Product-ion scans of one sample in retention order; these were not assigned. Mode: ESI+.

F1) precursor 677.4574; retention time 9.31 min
360.352[6.8]
361.356[11.4]
362.358[5.9]
640.625[3.2]
641.631[18.3]
642.632[100.0]
660.643[2.1]

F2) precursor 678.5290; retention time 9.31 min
360.351[4.8]
361.355[9.8]
362.358[10.5]
363.361[2.6]
640.625[1.1]
641.628[7.3]
642.634[53.2]
643.638[100.0]
661.647[1.5]

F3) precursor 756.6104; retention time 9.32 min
337.244[3.3]
355.250[10.6]
360.346[0.7]
365.131[0.5]
373.262[4.6]
397.292[1.3]
415.306[1.6]
416.306[0.8]
581.540[1.3]
635.536[1.0]
640.628[0.9]
641.630[0.6]
642.633[0.6]
643.634[4.9]
685.620[0.9]
696.587[39.9]
714.594[1.1]
745.726[13.1]
754.171[0.8]
756.606[100.0]

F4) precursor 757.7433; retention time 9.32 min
83.087[2.7]
100.113[26.1]
299.061[2.1]
337.237[6.8]
338.242[2.7]
354.112[2.7]
355.072[2.1]
355.251[57.4]
356.255[9.6]
360.353[3.7]
373.262[25.2]
374.267[6.0]
375.269[2.5]
397.295[3.8]
398.291[2.7]
415.303[9.4]
416.300[3.4]
434.328[3.0]
633.559[2.4]
635.511[4.5]
643.638[3.2]
696.584[100.0]
697.588[49.4]
714.596[7.6]
745.610[2.2]
745.695[8.2]
745.740[7.2]
757.742[71.8]

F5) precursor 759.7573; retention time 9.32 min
100.114[1.8]
102.091[5.3]
102.128[11.9]
299.075[1.3]
355.250[18.3]
356.254[9.7]
373.264[11.9]
374.268[6.3]
397.293[4.5]
398.298[2.0]
415.037[2.3]
415.303[3.8]
429.081[2.9]
429.320[1.2]
503.116[1.3]
640.616[4.1]
640.630[4.7]
696.582[27.0]
697.590[37.2]
699.582[1.5]
745.734[5.0]
755.192[1.9]
756.604[42.4]
757.431[2.7]
757.608[100.0]
757.741[28.5]
758.217[8.0]
759.750[20.0]

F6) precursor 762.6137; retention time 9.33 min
184.072[12.6]
343.254[1.6]
355.251[2.4]
640.627[2.1]
680.619[83.6]
696.586[3.2]
697.581[4.0]
702.601[4.4]
756.608[3.8]
757.610[11.1]
757.736[2.7]
759.586[6.4]
759.732[1.9]
759.765[3.2]
760.148[1.0]
760.218[2.6]
762.606[100.0]

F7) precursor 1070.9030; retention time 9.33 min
184.073[1.3]
413.265[81.3]
414.269[1.9]
663.452[1.5]
680.619[100.0]
702.601[1.3]
762.603[14.1]
1070.894[72.4]

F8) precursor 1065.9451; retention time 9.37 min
149.023[11.0]
167.034[3.5]
261.149[1.8]
279.159[6.3]
360.352[4.1]
391.285[100.0]
392.290[1.8]
408.310[1.2]
640.628[69.5]
658.634[1.7]
675.666[28.0]
1065.943[30.2]

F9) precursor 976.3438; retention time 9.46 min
88.113[3.3]
947.282[4.0]
950.286[100.0]
976.335[12.0]

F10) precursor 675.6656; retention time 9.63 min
360.352[19.3]
383.331[31.6]
383.362[1.1]
640.628[100.0]
658.639[1.1]
675.666[11.4]

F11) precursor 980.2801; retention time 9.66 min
147.065[0.9]
149.044[0.9]
207.032[1.1]
221.084[6.0]
225.043[1.5]
239.095[3.1]
281.052[10.5]
291.232[0.9]
295.104[3.9]
299.062[10.0]
341.018[5.3]
355.070[19.2]
359.029[4.8]
369.122[2.8]
400.985[0.7]
415.037[5.6]
429.088[28.3]
489.056[1.1]
503.108[26.2]
563.074[0.7]
577.125[1.0]
651.143[0.9]
655.492[1.3]
725.163[1.2]
963.252[5.9]
963.729[11.7]
977.128[2.7]
980.275[100.0]

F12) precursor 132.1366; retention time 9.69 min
58.067[13.0]
59.052[4.4]
62.931[2.2]
72.083[20.8]
86.098[75.6]
100.112[1.9]
114.127[18.2]
121.966[12.5]
130.162[31.2]
132.139[100.0]

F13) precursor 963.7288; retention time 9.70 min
291.233[10.9]
301.139[1.2]
347.258[2.0]
413.267[25.4]
655.492[11.2]
673.506[0.6]
945.716[0.6]
963.731[100.0]

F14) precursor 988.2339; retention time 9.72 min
299.063[1.9]
300.060[1.1]
301.059[2.2]
302.060[1.1]
355.070[1.1]
356.067[1.3]
357.069[2.1]
358.070[1.8]
359.069[1.1]
361.026[1.1]
430.087[1.3]
431.088[3.5]
432.090[3.1]
433.084[1.6]
504.109[1.4]
505.106[2.9]
506.107[2.3]
507.108[1.9]
508.107[1.3]
677.477[1.1]
968.248[1.9]
984.280[1.0]
985.266[97.2]
985.711[40.6]
988.240[100.0]

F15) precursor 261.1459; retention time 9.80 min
54.985[9.1]
69.076[10.2]
71.952[8.7]
98.976[100.0]
99.979[43.6]
116.985[54.3]
135.001[28.6]
140.001[36.4]
149.022[81.4]
158.010[33.5]
158.994[15.5]
159.019[19.4]
159.048[11.6]
160.042[11.7]
176.022[20.4]
177.008[19.8]
177.042[30.0]
177.064[12.3]
178.009[28.7]
178.051[26.0]
195.015[35.8]
196.019[66.8]
196.062[14.4]
201.064[39.3]
208.990[8.9]
209.077[49.0]
218.041[18.2]
219.030[9.1]

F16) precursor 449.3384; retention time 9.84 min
59.062[80.1]
102.129[1.6]
276.962[1.1]
362.905[1.0]
362.973[1.2]
366.203[0.8]
368.338[1.4]
369.297[0.8]
389.133[1.1]
407.269[0.9]
423.043[1.1]
449.339[100.0]

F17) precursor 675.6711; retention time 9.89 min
303.302[2.8]
321.316[6.0]
338.342[38.1]
360.352[7.3]
413.264[5.9]
480.386[5.3]
480.407[6.3]
640.626[63.2]
658.478[4.3]
658.650[100.0]
658.696[2.3]
675.671[22.8]

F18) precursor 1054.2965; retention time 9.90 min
147.065[0.6]
149.044[0.6]
207.032[0.8]
221.085[5.4]
225.043[1.1]
239.095[2.8]
266.999[0.6]
281.052[7.3]
285.009[0.5]
295.104[3.6]
299.062[6.9]
341.019[2.8]
355.070[23.7]
359.029[2.6]
369.122[2.6]
373.081[0.9]
400.985[0.5]
415.037[3.8]
429.089[17.1]
489.056[1.0]
503.108[16.4]
577.127[5.4]
799.181[0.9]
1021.238[0.9]
1037.271[7.3]
1050.915[2.2]
1054.293[100.0]

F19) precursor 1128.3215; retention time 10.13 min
149.044[0.5]
207.032[0.8]
221.085[5.2]
225.043[1.1]
239.095[2.6]
281.052[5.7]
295.104[4.2]
299.062[4.9]
341.018[2.8]
355.070[20.5]
359.029[2.5]
369.122[3.2]
373.081[0.6]
415.037[2.7]
429.089[24.2]
489.055[1.1]
503.108[11.4]
577.126[3.9]
651.145[2.2]
873.201[0.9]
1095.258[1.4]
1111.290[10.3]
1124.692[2.6]
1128.311[100.0]

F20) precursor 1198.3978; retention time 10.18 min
88.113[15.0]
1169.322[1.9]
1174.340[79.0]
1174.973[0.8]
1194.565[1.4]
1198.386[100.0]

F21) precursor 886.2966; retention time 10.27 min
580.828[4.0]
581.836[49.3]
582.838[4.1]
612.886[1.9]
613.892[24.5]
614.895[1.9]
883.454[0.6]
886.296[100.0]

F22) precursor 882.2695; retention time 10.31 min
576.805[1.3]
577.810[16.5]
578.816[17.1]
579.823[13.9]
580.829[8.5]
581.836[3.5]
608.855[0.8]
609.866[9.1]
610.874[9.7]
611.879[6.4]
612.883[4.6]
613.893[1.8]
822.422[0.7]
882.272[100.0]

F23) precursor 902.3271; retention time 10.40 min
596.857[3.4]
597.865[50.7]
598.868[3.5]
612.886[1.6]
613.893[25.0]
614.895[1.7]
899.432[0.7]
902.326[100.0]

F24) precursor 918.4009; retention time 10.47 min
611.921[7.4]
612.883[42.0]
613.889[100.0]
614.896[43.1]
615.313[2.4]
615.343[3.4]
615.509[11.3]
615.699[6.8]
615.894[11.4]
616.096[1.3]
915.408[6.8]

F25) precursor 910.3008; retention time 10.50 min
604.831[1.0]
605.840[11.3]
606.846[14.6]
607.852[13.0]
608.858[11.1]
609.865[8.8]
610.871[7.3]
611.876[4.9]
612.884[2.8]
613.894[0.7]
907.367[0.7]
910.301[100.0]

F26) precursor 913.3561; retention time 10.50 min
605.840[3.2]
606.846[5.4]
607.851[10.8]
608.859[84.9]
609.866[100.0]
610.872[85.3]
611.878[54.7]
612.885[32.1]
613.889[13.6]
614.891[1.7]
910.299[14.2]
910.393[1.7]

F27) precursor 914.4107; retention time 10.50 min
608.859[15.3]
609.865[92.8]
610.871[100.0]
611.877[80.2]
612.884[47.5]
613.890[19.8]
614.894[2.5]
911.388[3.1]

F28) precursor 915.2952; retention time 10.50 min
608.856[1.5]
609.865[17.6]
610.871[95.7]
611.877[100.0]
612.884[67.2]
613.890[29.1]
614.894[3.7]
912.395[3.3]

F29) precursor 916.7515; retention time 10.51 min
610.872[10.8]
611.877[63.7]
612.883[100.0]
613.889[62.3]
614.896[10.4]
615.895[1.0]
914.406[2.1]

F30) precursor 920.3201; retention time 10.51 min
611.878[7.8]
612.883[20.5]
613.891[53.1]
614.894[92.9]
615.897[100.0]
616.902[5.3]
917.354[2.9]
917.420[1.1]

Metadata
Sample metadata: material: lipid standards; run type: standard
Study: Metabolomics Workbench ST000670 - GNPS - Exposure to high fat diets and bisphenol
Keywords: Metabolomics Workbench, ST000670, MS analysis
